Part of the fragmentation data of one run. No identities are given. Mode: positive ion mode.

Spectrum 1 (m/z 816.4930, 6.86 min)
89.0644:9 121.0653:14 133.0834:18 133.0974:7 177.1071:8 209.1119:7 209.1227:7 799.4681:25 800.4869:22 816.4935:100

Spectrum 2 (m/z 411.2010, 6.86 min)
114.0899:3 121.0270:4 149.0239:54 189.0550:54 207.0674:21 247.0981:3 281.0393:3 297.0399:100 355.0837:23 370.1701:4

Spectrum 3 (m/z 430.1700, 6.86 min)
114.0915:3 121.0317:3 149.0236:100 189.0560:20 207.0653:88 247.1008:2 265.1079:23 281.0445:2 297.0398:36 355.0832:16

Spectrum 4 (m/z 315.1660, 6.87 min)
131.0842:45 145.1043:29 175.0792:32 196.1239:26 211.1136:100 225.1264:19 227.1091:28 237.1262:22 251.1851:20 252.1810:17

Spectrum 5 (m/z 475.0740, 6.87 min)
100.1166:17 114.0925:26 207.0673:27 211.0077:19 229.0469:67 265.1078:21 268.2200:27 359.0138:37 417.0583:100 418.0587:17

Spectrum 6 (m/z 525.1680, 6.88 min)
203.0813:12 247.0704:45 261.0870:56 262.0884:10 287.1110:10 301.1208:28 368.9690:100 382.0190:13 426.9971:10 427.0173:25

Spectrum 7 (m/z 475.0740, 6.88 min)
114.0922:35 207.0652:17 210.9981:16 229.0478:67 230.0542:16 265.1091:52 322.2521:17 359.0130:42 417.0565:100 418.0631:22

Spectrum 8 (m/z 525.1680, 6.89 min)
203.0801:17 247.0699:100 261.0840:86 261.0953:27 262.0899:12 287.1011:31 301.1183:30 368.9691:100 427.0115:59 428.0158:12

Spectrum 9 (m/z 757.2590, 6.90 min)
327.1420:74 328.1422:6 328.1568:2 453.1149:100 454.1052:6 454.1216:15 624.1655:1 665.1709:1 757.2563:4

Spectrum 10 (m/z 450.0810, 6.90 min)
149.0226:65 149.0294:54 207.0648:94 207.0768:37 297.0418:28 324.9843:16 352.9965:100 353.0120:30 355.0810:32 411.0369:50

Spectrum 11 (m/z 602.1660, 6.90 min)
149.0238:32 207.0672:100 247.0558:33 265.1091:68 266.1155:19 275.0826:36 343.1054:20 355.0858:35 469.0858:50 509.1303:23

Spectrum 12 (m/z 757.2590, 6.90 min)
327.1415:73 328.1465:6 453.1137:100 454.1169:17 454.1353:3 623.1625:1 624.1804:1 739.2542:1 757.2496:1

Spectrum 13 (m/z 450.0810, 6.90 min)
149.0197:58 149.0275:55 150.0267:30 207.0639:59 207.0722:65 208.0724:44 352.9968:100 357.0918:32 390.3351:28 411.0491:52

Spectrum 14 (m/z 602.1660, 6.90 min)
149.0220:35 149.0318:28 207.0683:70 265.1102:42 275.0893:44 355.0840:24 387.1231:33 442.2438:25 469.0865:100 567.1734:40

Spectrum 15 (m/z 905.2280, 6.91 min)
184.8482:2 421.1953:3 475.1011:100 476.0894:6 476.1075:8 810.1699:2 845.4279:2 867.2122:3 889.5349:3 895.0433:2

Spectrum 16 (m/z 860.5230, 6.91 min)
121.0680:4 133.0864:17 165.0918:6 177.1119:4 209.1198:7 221.1405:5 309.1937:2 843.5016:23 844.5027:6 860.5233:100

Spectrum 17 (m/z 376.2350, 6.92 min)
100.1174:2 277.1901:2 279.1551:3 279.1717:5 293.1791:6 294.1818:6 306.1901:2 307.1907:2 361.2408:100 362.2442:18

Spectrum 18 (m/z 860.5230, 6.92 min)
133.0841:6 133.0934:6 165.0933:9 177.1120:7 177.1250:3 221.1351:3 353.2122:3 843.4977:17 844.5099:5 860.5228:100

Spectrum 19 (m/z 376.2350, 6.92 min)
114.0926:7 135.1261:4 224.1033:4 265.0930:4 279.1633:5 289.1834:5 293.1807:8 294.1878:15 361.2413:100 362.2472:27

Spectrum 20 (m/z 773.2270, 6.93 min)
353.0043:3 411.0424:15 469.0808:100 470.0758:6 470.0945:3 639.1346:15 639.1615:6 657.1453:3 755.2222:3 773.2316:88

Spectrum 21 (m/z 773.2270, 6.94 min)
411.0383:9 469.0820:98 470.0811:7 470.1013:6 607.0936:6 639.1406:22 639.1693:5 755.2184:7 768.6293:5 773.2343:100

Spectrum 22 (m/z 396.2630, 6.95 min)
112.1125:16 126.1280:61 171.1165:40 189.0910:92 203.1067:58 215.1067:100 269.1901:92 279.1745:19 378.2789:82 379.2823:19

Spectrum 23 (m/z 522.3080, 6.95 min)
198.1087:5 198.1240:3 211.1124:5 219.1446:3 280.2071:100 281.2113:18 366.9706:3 409.0520:3 463.2839:3 504.2873:3

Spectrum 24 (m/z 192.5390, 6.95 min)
91.0546:17 149.0222:20 150.0500:33 151.0528:100 152.0549:18 152.0610:28 165.0715:49 178.0798:33 179.0722:44 179.0930:26

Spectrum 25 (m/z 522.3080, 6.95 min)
197.1273:8 198.1133:11 211.1146:14 280.2044:100 280.2166:32 281.2109:30 307.0517:8 450.2709:12 458.8050:12 478.3452:8

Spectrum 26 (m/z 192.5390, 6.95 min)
66.0233:16 135.0426:21 149.0262:28 151.0548:100 152.0611:23 165.0702:27 178.0706:30 178.0799:45 178.0858:18 179.0746:42

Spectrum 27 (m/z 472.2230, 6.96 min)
100.1157:5 149.0239:32 193.0482:70 193.0582:39 265.1060:6 280.2077:100 297.2347:10 306.2195:8 324.2360:7 431.1144:8

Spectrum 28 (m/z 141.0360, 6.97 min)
89.0319:2 91.0574:2 98.0552:2 100.0688:2 100.0739:2 114.0367:3 115.0518:75 115.0589:100 116.0562:11 139.0505:4

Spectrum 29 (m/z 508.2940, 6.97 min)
278.1779:53 280.2034:89 333.1907:53 395.2347:78 447.2964:55 453.1848:100 466.2433:63 490.3885:66 491.2427:71 491.2792:52

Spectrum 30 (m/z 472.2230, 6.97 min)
121.0707:13 193.0397:12 193.0513:85 193.0603:53 194.0513:9 280.2063:100 281.2094:25 306.2206:9 373.2424:8 427.1739:10

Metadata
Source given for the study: cover crops
Study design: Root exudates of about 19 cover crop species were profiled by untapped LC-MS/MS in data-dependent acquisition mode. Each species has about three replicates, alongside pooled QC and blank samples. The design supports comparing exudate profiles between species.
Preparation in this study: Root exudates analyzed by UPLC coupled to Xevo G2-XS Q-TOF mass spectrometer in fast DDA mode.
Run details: material: root exudate
Data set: CoverCrop RootExudates LCMS/MS DDA
Accession: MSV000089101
